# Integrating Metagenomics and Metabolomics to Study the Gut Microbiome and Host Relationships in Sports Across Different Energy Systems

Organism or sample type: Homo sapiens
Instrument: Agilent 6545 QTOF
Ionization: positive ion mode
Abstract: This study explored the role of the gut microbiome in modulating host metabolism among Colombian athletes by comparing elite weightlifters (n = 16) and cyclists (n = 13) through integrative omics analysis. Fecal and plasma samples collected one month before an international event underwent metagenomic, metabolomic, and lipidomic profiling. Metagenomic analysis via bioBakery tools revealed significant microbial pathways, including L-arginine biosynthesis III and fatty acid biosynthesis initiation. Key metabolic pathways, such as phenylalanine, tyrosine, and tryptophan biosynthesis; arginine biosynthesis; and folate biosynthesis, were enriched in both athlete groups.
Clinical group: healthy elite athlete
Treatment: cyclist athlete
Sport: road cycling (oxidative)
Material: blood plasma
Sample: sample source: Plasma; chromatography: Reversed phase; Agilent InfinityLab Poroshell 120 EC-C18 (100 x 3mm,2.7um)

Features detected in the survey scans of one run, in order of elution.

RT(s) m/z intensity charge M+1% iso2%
978 524.417 6.9e3 - - -
978 773.624 6.5e3 - - -
978 309.279 3.5e3 - - -
978 601.482 2.5e3 - - -
978 523.436 2.2e3 - - -
978 477.396 1.3e3 - - -
979 575.468 4.4e3 - - -
979 677.559 3.4e3 1 52 -
979 593.478 3.2e3 - - -
979 590.453 2.9e3 - - -
979 727.612 2.3e3 - - -
979 823.602 2.0e3 - - -
979 552.197 1.9e3 - - -
979 741.562 1.8e3 - - -
979 616.465 1.5e3 - - -
979 87.937 1.4e3 - - -
979 742.658 1.3e3 - - -
979 81.070 1.3e3 - - -
979 119.086 1.2e3 - - -
980 774.649 2.5e3 - - -
980 776.607 1.9e3 - - -
980 826.486 1.5e3 - - -
981 642.631 5.3e3 1 51 -
981 757.591 3.1e3 - - -
982 480.391 5.6e3 1 34 -
982 835.659 2.8e3 - - -
982 805.592 2.2e3 - - -
982 883.975 1.8e3 - - -
982 881.553 1.7e3 - - -
982 859.536 1.6e3 - - -
982 722.556 1.4e3 - - -
982 437.193 1.2e3 - - -
983 1096.795 3.1e3 1 52 -
983 742.617 3.0e3 - - -
983 904.477 1.8e3 - - -
983 921.472 1.5e3 - - -
983 568.451 1.4e3 - - -
984 557.455 3.1e3 - - -
984 548.900 3.1e3 2 62 -
984 122.054 1.7e3 - - -
